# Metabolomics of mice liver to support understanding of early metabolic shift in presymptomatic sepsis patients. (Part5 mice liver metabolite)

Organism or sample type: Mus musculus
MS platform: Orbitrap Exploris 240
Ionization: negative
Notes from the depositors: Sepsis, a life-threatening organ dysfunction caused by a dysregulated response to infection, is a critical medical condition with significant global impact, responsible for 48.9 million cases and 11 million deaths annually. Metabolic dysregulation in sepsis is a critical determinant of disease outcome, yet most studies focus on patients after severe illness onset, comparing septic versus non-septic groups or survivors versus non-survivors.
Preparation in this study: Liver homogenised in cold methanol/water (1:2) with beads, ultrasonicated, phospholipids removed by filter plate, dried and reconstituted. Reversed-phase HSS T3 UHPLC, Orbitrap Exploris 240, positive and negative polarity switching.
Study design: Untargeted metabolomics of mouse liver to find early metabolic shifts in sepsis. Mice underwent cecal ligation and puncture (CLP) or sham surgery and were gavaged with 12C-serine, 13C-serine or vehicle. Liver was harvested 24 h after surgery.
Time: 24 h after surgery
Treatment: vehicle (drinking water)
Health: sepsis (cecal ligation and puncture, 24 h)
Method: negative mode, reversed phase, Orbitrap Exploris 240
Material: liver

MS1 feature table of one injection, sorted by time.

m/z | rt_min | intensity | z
236.929 | 8.39 | 1.2e5 | -
210.867 | 8.39 | 7.2e4 | -
589.762 | 8.39 | 6.1e4 | -
672.780 | 8.39 | 3.7e4 | -
624.754 | 8.39 | 3.5e4 | -
102.957 | 8.39 | 3.3e4 | -
526.851 | 8.40 | 6.3e4 | -
136.902 | 8.40 | 6.1e4 | -
573.789 | 8.40 | 4.6e4 | -
289.895 | 8.40 | 4.3e4 | -
690.694 | 8.40 | 3.8e4 | -
123.902 | 8.41 | 2.0e5 | -
219.863 | 8.41 | 1.6e5 | -
456.862 | 8.41 | 1.4e5 | -
592.837 | 8.41 | 7.1e4 | -
437.222 | 8.41 | 6.0e4 | -
536.805 | 8.41 | 5.2e4 | -
690.750 | 8.41 | 3.8e4 | -
328.213 | 8.42 | 1.6e5 | -
180.906 | 8.42 | 7.6e4 | -
524.775 | 8.42 | 4.2e4 | -
748.724 | 8.42 | 3.6e4 | -
507.876 | 8.42 | 3.4e4 | -
142.914 | 8.44 | 2.1e5 | -
286.051 | 8.44 | 7.5e4 | -
121.905 | 8.44 | 5.4e4 | -
83.931 | 8.44 | 4.2e4 | -
241.914 | 8.44 | 3.7e4 | -
293.885 | 8.45 | 9.2e4 | -
219.950 | 8.45 | 8.0e4 | -
207.968 | 8.45 | 5.2e4 | -
358.841 | 8.45 | 4.6e4 | -
260.917 | 8.45 | 4.5e4 | -
318.872 | 8.45 | 3.7e4 | -
305.870 | 8.45 | 3.4e4 | -
792.690 | 8.46 | 9.4e4 | 1
593.796 | 8.46 | 5.9e4 | -
299.234 | 8.47 | 9.6e4 | -
754.740 | 8.47 | 6.1e4 | -
478.777 | 8.47 | 5.7e4 | -
114.918 | 8.48 | 1.0e5 | -
197.902 | 8.48 | 4.9e4 | -
270.971 | 8.48 | 4.4e4 | -
318.798 | 8.48 | 4.1e4 | -
556.720 | 8.48 | 4.1e4 | -
224.909 | 8.48 | 4.0e4 | -
119.033 | 8.48 | 3.9e4 | -
126.874 | 8.48 | 3.8e4 | -
132.923 | 8.48 | 3.5e4 | -
203.074 | 8.48 | 3.4e4 | -
310.857 | 8.49 | 6.1e4 | -
205.883 | 8.49 | 4.9e4 | -
257.920 | 8.49 | 4.6e4 | -
343.893 | 8.49 | 3.8e4 | -
188.888 | 8.49 | 3.8e4 | -
229.874 | 8.50 | 9.7e4 | -
271.929 | 8.50 | 8.9e4 | -
102.934 | 8.50 | 7.7e4 | -
125.899 | 8.50 | 7.5e4 | -
235.858 | 8.50 | 7.0e4 | -
305.861 | 8.50 | 4.2e4 | -
178.960 | 8.50 | 3.4e4 | -
333.135 | 8.51 | 2.0e5 | -
350.125 | 8.51 | 1.6e5 | -
401.123 | 8.51 | 9.1e4 | -
554.720 | 8.51 | 8.2e4 | -
615.041 | 8.51 | 6.8e4 | -
411.078 | 8.51 | 6.7e4 | -
141.913 | 8.51 | 5.2e4 | -
106.944 | 8.51 | 4.3e4 | -
218.952 | 8.51 | 3.4e4 | -
223.900 | 8.52 | 9.4e4 | -
162.934 | 8.52 | 3.4e4 | -
203.886 | 8.53 | 2.4e5 | -
252.916 | 8.53 | 1.7e5 | -
214.867 | 8.53 | 1.1e5 | -
656.715 | 8.53 | 8.0e4 | -
160.893 | 8.53 | 5.4e4 | -
161.894 | 8.53 | 4.5e4 | -
507.876 | 8.53 | 4.1e4 | -
355.849 | 8.53 | 3.4e4 | -
238.937 | 8.55 | 1.3e5 | -
223.902 | 8.55 | 1.1e5 | -
433.128 | 8.55 | 7.1e4 | -
228.908 | 8.55 | 5.9e4 | -
320.834 | 8.55 | 4.0e4 | -
121.923 | 8.55 | 3.9e4 | -
256.867 | 8.55 | 3.9e4 | -
365.140 | 8.56 | 1.8e5 | -
226.892 | 8.56 | 1.8e5 | -
133.907 | 8.56 | 1.7e5 | -
534.805 | 8.56 | 1.4e5 | -
150.876 | 8.56 | 1.4e5 | -
382.131 | 8.56 | 6.2e4 | -
511.071 | 8.56 | 5.2e4 | -
266.896 | 8.56 | 3.9e4 | -
243.890 | 8.57 | 1.8e5 | -
197.890 | 8.57 | 1.5e5 | -
446.906 | 8.57 | 6.6e4 | -
530.791 | 8.57 | 6.0e4 | -
443.084 | 8.57 | 5.9e4 | -
327.832 | 8.57 | 4.9e4 | -
175.910 | 8.57 | 4.6e4 | -
163.978 | 8.57 | 4.4e4 | -
647.046 | 8.57 | 4.2e4 | -
157.899 | 8.58 | 2.2e5 | -
349.836 | 8.58 | 1.8e5 | -
247.902 | 8.58 | 8.2e4 | -
209.923 | 8.58 | 7.2e4 | -
281.903 | 8.58 | 6.6e4 | -
622.761 | 8.58 | 6.2e4 | -
222.901 | 8.58 | 5.4e4 | -
579.059 | 8.58 | 5.0e4 | -
172.909 | 8.58 | 4.8e4 | -
275.879 | 8.58 | 3.4e4 | -
285.853 | 8.58 | 3.4e4 | -
271.874 | 8.58 | 3.3e4 | -
129.867 | 8.59 | 1.4e5 | -
233.861 | 8.59 | 9.3e4 | -
171.879 | 8.59 | 4.5e4 | -
679.705 | 8.59 | 3.7e4 | -
309.153 | 8.59 | 3.7e4 | -
602.793 | 8.60 | 9.5e4 | -
375.843 | 8.60 | 6.7e4 | -
190.934 | 8.60 | 5.3e4 | -
103.920 | 8.60 | 4.8e4 | -
406.862 | 8.60 | 3.5e4 | -
524.849 | 8.61 | 1.1e5 | -
213.873 | 8.61 | 8.1e4 | -
302.912 | 8.61 | 5.8e4 | -
620.764 | 8.62 | 1.1e5 | -
193.857 | 8.62 | 6.9e4 | -
316.801 | 8.62 | 6.7e4 | -
233.155 | 8.62 | 6.3e4 | -
209.834 | 8.63 | 9.3e4 | -
176.909 | 8.63 | 8.9e4 | -
122.894 | 8.63 | 8.5e4 | -
199.900 | 8.63 | 4.5e4 | -
410.812 | 8.63 | 3.9e4 | -
216.870 | 8.63 | 3.7e4 | -
91.912 | 8.64 | 1.3e5 | -
497.850 | 8.64 | 4.9e4 | -
147.939 | 8.64 | 3.7e4 | -
793.691 | 8.64 | 3.7e4 | -
187.098 | 8.64 | 3.4e4 | -
414.851 | 8.64 | 3.4e4 | -
226.900 | 8.65 | 7.5e4 | -
173.909 | 8.65 | 6.9e4 | -
170.910 | 8.65 | 5.9e4 | -
190.888 | 8.65 | 5.1e4 | -
251.938 | 8.65 | 4.5e4 | -
156.895 | 8.65 | 4.0e4 | -
176.949 | 8.65 | 3.7e4 | -
159.897 | 8.67 | 1.2e5 | -
102.933 | 8.67 | 6.7e4 | -
207.931 | 8.67 | 4.7e4 | -
660.824 | 8.67 | 4.5e4 | -
530.793 | 8.67 | 3.9e4 | -
231.871 | 8.67 | 3.8e4 | -
274.960 | 8.67 | 3.7e4 | -
306.859 | 8.67 | 3.5e4 | -
228.846 | 8.68 | 1.5e5 | -
161.850 | 8.68 | 1.1e5 | -
163.897 | 8.68 | 9.9e4 | -
241.914 | 8.68 | 5.7e4 | -
184.856 | 8.68 | 5.2e4 | -
188.888 | 8.68 | 3.7e4 | -
174.926 | 8.68 | 3.6e4 | -
313.239 | 8.69 | 2.5e5 | -
279.906 | 8.69 | 2.0e5 | -
219.951 | 8.69 | 1.0e5 | -
123.878 | 8.69 | 9.1e4 | -
458.161 | 8.69 | 7.9e4 | -
339.807 | 8.69 | 5.7e4 | -
88.933 | 8.69 | 5.3e4 | -
458.862 | 8.69 | 3.7e4 | -
169.925 | 8.70 | 2.4e5 | -
515.823 | 8.70 | 1.3e5 | -
240.872 | 8.70 | 1.2e5 | -
448.132 | 8.70 | 8.1e4 | -
242.887 | 8.70 | 7.9e4 | -
670.780 | 8.70 | 7.0e4 | -
440.886 | 8.70 | 6.6e4 | -
673.742 | 8.70 | 5.1e4 | -
438.103 | 8.70 | 4.0e4 | -
89.941 | 8.70 | 3.4e4 | -
439.889 | 8.71 | 6.2e4 | -
548.798 | 8.71 | 5.4e4 | -
324.835 | 8.71 | 5.3e4 | -
294.880 | 8.71 | 4.4e4 | -
372.899 | 8.71 | 3.6e4 | -
218.868 | 8.71 | 3.3e4 | -
199.887 | 8.72 | 5.3e4 | -
624.707 | 8.72 | 4.7e4 | -
283.856 | 8.72 | 4.5e4 | -
738.767 | 8.72 | 4.4e4 | -
654.805 | 8.72 | 3.7e4 | -
426.829 | 8.72 | 3.7e4 | -
327.906 | 8.72 | 3.5e4 | -
181.907 | 8.72 | 3.3e4 | -
443.831 | 8.73 | 1.2e5 | -
165.933 | 8.73 | 5.6e4 | -
237.931 | 8.73 | 5.4e4 | -
436.132 | 8.73 | 4.3e4 | -
133.904 | 8.73 | 3.6e4 | -
378.918 | 8.74 | 1.1e5 | -
174.908 | 8.74 | 7.0e4 | -
162.893 | 8.74 | 5.6e4 | -
269.877 | 8.74 | 5.2e4 | -
212.921 | 8.74 | 4.6e4 | -
288.937 | 8.74 | 3.9e4 | -
672.780 | 8.74 | 3.7e4 | -
100.953 | 8.74 | 3.7e4 | -
136.984 | 8.74 | 3.5e4 | -
207.976 | 8.75 | 6.7e4 | -
93.909 | 8.75 | 5.1e4 | -
538.826 | 8.76 | 3.7e4 | -
384.161 | 8.78 | 1.3e5 | -
147.947 | 8.78 | 5.8e4 | -
202.929 | 8.78 | 4.8e4 | -
402.867 | 8.78 | 4.2e4 | -
301.213 | 8.78 | 4.2e4 | -
183.856 | 8.78 | 3.6e4 | -
255.929 | 8.79 | 1.2e5 | -
540.166 | 8.79 | 5.6e4 | -
131.944 | 8.79 | 5.3e4 | -
305.870 | 8.79 | 5.0e4 | -
463.890 | 8.79 | 3.4e4 | -
527.275 | 8.80 | 2.2e5 | 1
559.177 | 8.80 | 2.1e5 | -
725.149 | 8.80 | 2.0e5 | 1
703.166 | 8.80 | 1.9e5 | -
403.953 | 8.80 | 1.8e5 | 1
469.264 | 8.80 | 1.3e5 | -
687.193 | 8.80 | 1.1e5 | -
92.920 | 8.80 | 9.9e4 | -
544.204 | 8.80 | 9.6e4 | -
611.155 | 8.80 | 9.2e4 | -
555.196 | 8.80 | 8.8e4 | -
300.920 | 8.80 | 8.6e4 | -
185.947 | 8.80 | 8.5e4 | -
683.255 | 8.80 | 7.8e4 | -
146.966 | 8.80 | 7.5e4 | -
839.140 | 8.80 | 6.9e4 | -
442.166 | 8.80 | 6.5e4 | -
553.876 | 8.80 | 5.7e4 | -
562.180 | 8.80 | 5.3e4 | -
629.220 | 8.80 | 5.3e4 | -
186.934 | 8.80 | 5.0e4 | -
130.984 | 8.80 | 3.8e4 | -
456.304 | 8.81 | 2.3e5 | -
859.595 | 8.81 | 2.2e5 | -
609.252 | 8.81 | 2.2e5 | 1
913.587 | 8.81 | 1.8e5 | 1
539.173 | 8.81 | 1.8e5 | -
560.182 | 8.81 | 1.6e5 | -
496.285 | 8.81 | 1.6e5 | -
501.202 | 8.81 | 1.5e5 | -
793.136 | 8.81 | 1.5e5 | 1
543.256 | 8.81 | 1.5e5 | -
523.289 | 8.81 | 1.4e5 | -
737.497 | 8.81 | 1.3e5 | -
265.148 | 8.81 | 1.3e5 | -
110.976 | 8.81 | 1.2e5 | -
565.239 | 8.81 | 1.2e5 | -
102.933 | 8.81 | 1.1e5 | -
203.087 | 8.81 | 1.1e5 | -
494.228 | 8.81 | 1.1e5 | -
692.205 | 8.81 | 1.0e5 | -
669.162 | 8.81 | 8.5e4 | -
569.307 | 8.81 | 7.9e4 | -
655.166 | 8.81 | 7.6e4 | -
509.236 | 8.81 | 7.2e4 | -
203.074 | 8.81 | 7.1e4 | -
551.197 | 8.81 | 6.1e4 | -
187.098 | 8.81 | 6.0e4 | -
574.225 | 8.81 | 5.2e4 | -
187.936 | 8.81 | 5.2e4 | -
534.177 | 8.81 | 4.4e4 | -
397.226 | 8.81 | 4.1e4 | -
141.936 | 8.81 | 4.0e4 | -
410.299 | 8.82 | 2.4e5 | -
615.268 | 8.82 | 1.9e5 | 1
113.989 | 8.82 | 1.5e5 | -
647.205 | 8.82 | 1.4e5 | 1
761.198 | 8.82 | 1.3e5 | -
157.931 | 8.82 | 1.3e5 | -
390.907 | 8.82 | 1.3e5 | -
715.201 | 8.82 | 1.2e5 | -
598.240 | 8.82 | 1.2e5 | 1
118.993 | 8.82 | 1.2e5 | -
620.223 | 8.82 | 1.2e5 | 1
455.187 | 8.82 | 1.2e5 | -
677.239 | 8.82 | 9.4e4 | -
561.175 | 8.82 | 9.0e4 | -
554.196 | 8.82 | 8.9e4 | -
647.132 | 8.82 | 7.9e4 | -
557.199 | 8.82 | 7.2e4 | -
353.200 | 8.82 | 6.7e4 | -
755.181 | 8.82 | 6.6e4 | -
191.932 | 8.82 | 6.4e4 | -
248.922 | 8.82 | 5.6e4 | -
553.212 | 8.82 | 5.6e4 | -
84.991 | 8.82 | 5.4e4 | -
695.138 | 8.82 | 5.2e4 | -
313.175 | 8.82 | 4.9e4 | -
572.147 | 8.82 | 4.8e4 | -
302.874 | 8.82 | 4.7e4 | -
483.308 | 8.82 | 4.3e4 | -
417.849 | 8.82 | 4.0e4 | -
388.890 | 8.82 | 3.9e4 | -
763.199 | 8.82 | 3.9e4 | -
649.131 | 8.82 | 3.8e4 | -
624.216 | 8.83 | 2.4e5 | -
569.207 | 8.83 | 2.3e5 | 1
721.488 | 8.83 | 2.2e5 | -
515.824 | 8.83 | 2.1e5 | -
338.874 | 8.83 | 1.2e5 | -
393.250 | 8.83 | 1.1e5 | -
229.937 | 8.83 | 1.1e5 | -
627.150 | 8.83 | 1.1e5 | -
527.807 | 8.83 | 1.1e5 | -
498.785 | 8.83 | 9.7e4 | -
573.219 | 8.83 | 7.8e4 | -
152.978 | 8.83 | 6.1e4 | -
335.881 | 8.83 | 3.4e4 | -
505.244 | 8.84 | 4.9e4 | -
436.132 | 8.85 | 1.7e5 | -
446.162 | 8.85 | 1.6e5 | -
377.162 | 8.85 | 1.0e5 | -
394.152 | 8.85 | 1.0e5 | -
445.149 | 8.85 | 8.4e4 | -
472.109 | 8.85 | 7.6e4 | -
241.914 | 8.85 | 7.5e4 | -
174.926 | 8.85 | 4.8e4 | -
459.139 | 8.85 | 4.2e4 | -
171.886 | 8.88 | 4.2e4 | -
541.824 | 8.88 | 4.2e4 | -
172.894 | 8.88 | 4.0e4 | -
223.901 | 8.90 | 1.1e5 | -
102.933 | 8.90 | 5.6e4 | -
519.779 | 8.90 | 4.6e4 | -
573.789 | 8.90 | 3.6e4 | -
188.888 | 8.90 | 3.5e4 | -
738.767 | 8.91 | 4.0e4 | -
233.890 | 8.91 | 3.8e4 | -
343.893 | 8.91 | 3.4e4 | -
464.803 | 8.92 | 4.7e4 | -
165.844 | 8.92 | 4.1e4 | -
576.863 | 8.92 | 3.5e4 | -
186.114 | 8.92 | 3.5e4 | -
212.911 | 8.93 | 6.8e4 | -
414.851 | 8.93 | 4.1e4 | -
513.959 | 8.93 | 3.8e4 | -
544.998 | 8.94 | 1.2e5 | -
530.025 | 8.94 | 8.0e4 | -
600.008 | 8.94 | 5.5e4 | -
184.856 | 8.94 | 5.3e4 | -
283.856 | 8.94 | 4.0e4 | -
410.812 | 8.94 | 3.9e4 | -
121.923 | 8.94 | 3.4e4 | -
457.099 | 8.95 | 1.1e5 | -
525.087 | 8.95 | 8.2e4 | -
515.131 | 8.95 | 4.8e4 | -
209.919 | 8.95 | 4.2e4 | -
384.874 | 8.95 | 4.0e4 | -
320.834 | 8.95 | 3.3e4 | -
396.146 | 8.96 | 1.1e5 | -
447.144 | 8.96 | 1.1e5 | -
661.063 | 8.96 | 6.9e4 | -
222.901 | 8.96 | 5.5e4 | -
132.923 | 8.96 | 4.4e4 | -
221.842 | 8.96 | 4.3e4 | -
418.846 | 8.96 | 4.0e4 | -
451.808 | 8.96 | 4.0e4 | -
187.889 | 8.96 | 3.8e4 | -
87.925 | 8.96 | 3.6e4 | -
178.961 | 8.96 | 3.6e4 | -
162.934 | 8.96 | 3.4e4 | -
358.841 | 8.97 | 5.5e4 | -
593.074 | 8.98 | 6.6e4 | -
747.692 | 8.98 | 4.3e4 | -
124.891 | 8.98 | 3.8e4 | -
104.929 | 8.98 | 3.7e4 | -
314.849 | 8.98 | 3.4e4 | -
205.014 | 8.99 | 8.6e4 | -
149.004 | 8.99 | 3.5e4 | -
251.938 | 9.01 | 3.4e4 | -
159.008 | 9.01 | 3.4e4 | -
515.824 | 9.03 | 1.9e5 | -
498.784 | 9.03 | 1.7e5 | -
223.901 | 9.03 | 1.2e5 | -
219.951 | 9.03 | 1.2e5 | -
500.785 | 9.03 | 1.2e5 | -
350.858 | 9.03 | 1.0e5 | -
406.862 | 9.03 | 7.3e4 | -
561.865 | 9.03 | 7.0e4 | -
175.962 | 9.03 | 6.8e4 | -
200.859 | 9.03 | 6.6e4 | -
262.858 | 9.03 | 5.7e4 | -
